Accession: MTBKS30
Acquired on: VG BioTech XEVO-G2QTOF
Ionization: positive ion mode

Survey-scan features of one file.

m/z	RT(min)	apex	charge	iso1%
160.097	8.74	2.0e2	-	-
171.143	8.74	1.2e2	-	-
128.950	8.74	1.4e2	-	-
163.038	8.76	2.4e2	-	-
297.240	8.76	1.6e2	-	-
381.081	8.76	1.7e2	-	-
251.200	8.76	1.4e2	-	-
472.312	8.76	1.4e2	-	-
147.928	8.77	1.6e2	-	-
176.094	8.77	1.4e2	-	-
169.974	8.77	1.2e2	-	-
91.505	8.78	2.2e2	-	-
188.959	8.78	1.8e2	-	-
140.997	8.78	1.4e2	-	-
169.084	8.78	1.2e2	-	-
111.523	8.79	3.6e2	-	-
113.018	8.79	2.1e2	-	-
279.233	8.79	2.0e2	1	31
186.981	8.79	1.8e2	-	-
281.243	8.79	1.5e2	-	-
455.298	8.79	1.3e2	-	-
176.091	8.79	1.8e2	-	-
153.127	8.79	1.5e2	-	-
223.990	8.80	2.3e2	-	-
104.107	8.80	1.3e2	-	-
190.958	8.80	1.7e2	-	-
195.990	8.80	1.6e2	-	-
139.987	8.81	3.8e2	-	-
142.118	8.81	1.5e2	-	-
455.269	8.81	1.4e2	-	-
281.251	8.81	1.5e2	-	-
178.988	8.81	1.3e2	-	-
184.979	8.82	2.9e2	-	-
163.036	8.82	1.6e2	-	-
163.039	8.82	1.4e2	-	-
130.051	8.83	2.5e2	-	-
131.534	8.83	2.7e2	-	-
110.021	8.83	2.6e2	-	-
279.232	8.84	3.0e2	-	-
297.245	8.84	2.1e2	-	-
139.985	8.84	1.8e2	-	-
186.985	8.85	1.4e2	-	-
153.131	8.85	1.2e2	-	-
284.909	8.85	1.5e2	-	-
142.992	8.85	1.2e2	-	-
148.059	8.85	1.3e2	-	-
171.154	8.85	1.3e2	-	-
94.044	8.86	1.8e2	-	-
195.990	8.86	1.5e2	-	-
449.106	8.86	1.3e2	-	-
169.087	8.86	1.4e2	-	-
141.982	8.86	1.4e2	-	-
112.518	8.87	3.0e2	-	-
113.016	8.87	2.7e2	-	-
297.239	8.87	2.5e2	-	-
188.958	8.87	1.8e2	-	-
148.062	8.87	1.4e2	-	-
147.078	8.87	1.3e2	-	-
224.160	8.87	2.4e2	-	-
160.983	8.87	1.2e2	-	-
156.987	8.88	1.6e2	-	-
295.227	8.89	1.4e2	-	-
90.506	8.91	4.6e2	-	-
142.122	8.91	4.4e2	-	-
130.049	8.91	2.2e2	-	-
147.928	8.91	1.5e2	-	-
169.085	8.92	2.0e2	-	-
91.503	8.92	1.9e2	-	-
190.957	8.92	1.6e2	-	-
281.253	8.92	2.0e2	-	-
195.996	8.92	1.4e2	-	-
223.984	8.93	1.7e2	-	-
163.038	8.93	1.9e2	-	-
169.088	8.93	1.7e2	-	-
160.096	8.93	1.5e2	-	-
297.251	8.94	1.8e2	-	-
128.107	8.94	1.7e2	-	-
224.167	8.94	2.3e2	-	-
110.020	8.94	2.1e2	-	-
158.004	8.94	1.3e2	-	-
251.199	8.94	1.2e2	-	-
113.015	8.95	1.8e2	-	-
224.163	8.95	2.0e2	-	-
147.931	8.95	1.6e2	-	-
158.966	8.96	2.4e2	-	-
335.195	8.96	1.3e2	-	-
169.083	8.96	1.2e2	-	-
281.248	8.97	2.1e2	-	-
195.992	8.97	1.6e2	-	-
156.992	8.97	1.8e2	-	-
188.959	8.97	1.3e2	-	-
171.144	8.97	1.2e2	-	-
111.521	8.98	4.0e2	-	-
163.040	8.98	2.5e2	-	-
141.985	8.98	1.5e2	-	-
186.982	8.99	3.9e2	-	-
131.534	8.99	1.9e2	-	-
110.022	8.99	1.3e2	-	-
139.987	8.99	3.8e2	-	-
267.171	8.99	1.7e2	-	-
223.990	9.00	1.2e2	-	-
199.169	9.00	1.4e2	-	-
224.159	9.00	1.4e2	-	-
295.230	9.00	1.2e2	-	-
160.985	9.00	1.2e2	-	-
297.240	9.01	2.1e2	-	-
110.019	9.01	1.7e2	-	-
140.992	9.01	1.5e2	-	-
99.511	9.01	1.3e2	-	-
147.929	9.01	2.2e2	-	-
456.688	9.01	2.0e2	-	-
470.296	9.01	1.6e2	-	-
498.328	9.01	1.4e2	-	-
190.958	9.01	1.3e2	-	-
112.518	9.02	2.5e2	-	-
90.502	9.02	2.0e2	-	-
163.037	9.02	2.0e2	-	-
147.932	9.02	1.8e2	-	-
148.061	9.02	1.2e2	-	-
224.163	9.02	2.2e2	-	-
91.504	9.02	1.8e2	-	-
381.084	9.03	1.2e2	-	-
267.172	9.03	2.0e2	-	-
353.214	9.03	1.7e2	-	-
457.186	9.03	1.5e2	-	-
94.044	9.03	1.5e2	-	-
435.253	9.04	2.5e2	-	-
297.246	9.04	2.2e2	-	-
281.243	9.04	1.8e2	-	-
491.221	9.04	1.3e2	-	-
279.230	9.05	2.3e2	-	-
158.962	9.05	1.9e2	-	-
128.107	9.05	1.8e2	-	-
267.177	9.05	1.4e2	-	-
186.985	9.05	1.3e2	-	-
102.034	9.05	2.0e2	-	-
163.041	9.06	2.0e2	-	-
186.955	9.06	1.3e2	-	-
284.917	9.06	1.2e2	-	-
139.991	9.06	1.8e2	-	-
130.050	9.06	1.5e2	-	-
153.128	9.06	1.4e2	-	-
284.328	9.09	2.6e2	-	-
141.983	9.09	1.5e2	-	-
225.196	9.09	1.2e2	-	-
353.205	9.09	1.3e2	-	-
223.993	9.10	1.8e2	-	-
151.034	9.10	1.2e2	-	-
176.090	9.10	1.4e2	-	-
186.980	9.11	2.1e2	-	-
479.285	9.11	1.4e2	-	-
281.245	9.13	1.9e2	-	-
255.228	9.13	1.3e2	-	-
142.127	9.14	2.4e2	-	-
169.086	9.14	1.4e2	-	-
288.635	9.14	1.3e2	-	-
112.519	9.14	1.8e2	-	-
522.344	9.15	1.7e2	-	-
156.990	9.15	1.7e2	-	-
532.330	9.16	2.4e2	-	-
188.958	9.16	1.8e2	-	-
163.037	9.16	1.6e2	-	-
94.045	9.16	1.2e2	-	-
381.078	9.16	1.6e2	-	-
148.059	9.17	1.3e2	-	-
130.051	9.18	2.2e2	-	-
279.228	9.18	1.8e2	-	-
553.272	9.18	4.0e2	1	29
553.282	9.19	4.7e2	-	-
497.311	9.19	2.3e2	1	44
223.990	9.19	2.2e2	-	-
225.187	9.19	1.6e2	-	-
200.203	9.19	1.5e2	-	-
140.994	9.19	1.7e2	-	-
261.216	9.20	2.9e2	-	-
335.265	9.20	1.6e2	-	-
286.129	9.20	1.6e2	-	-
176.090	9.20	1.4e2	-	-
114.014	9.20	1.3e2	-	-
553.258	9.21	1.3e2	-	-
186.984	9.21	1.7e2	-	-
101.070	9.22	1.2e2	-	-
158.963	9.24	2.6e2	-	-
190.957	9.24	1.4e2	-	-
110.020	9.25	2.9e2	-	-
156.989	9.25	1.4e2	-	-
279.232	9.26	1.8e2	-	-
261.217	9.26	1.5e2	-	-
128.110	9.26	1.5e2	-	-
335.195	9.26	1.3e2	-	-
142.989	9.26	1.3e2	-	-
160.095	9.26	1.2e2	-	-
149.929	9.27	1.4e2	-	-
94.046	9.27	1.2e2	-	-
169.084	9.27	1.9e2	-	-
90.508	9.28	4.0e2	-	-
479.301	9.28	1.4e2	-	-
199.171	9.28	1.2e2	-	-
148.060	9.28	1.6e2	-	-
111.521	9.28	4.8e2	-	-
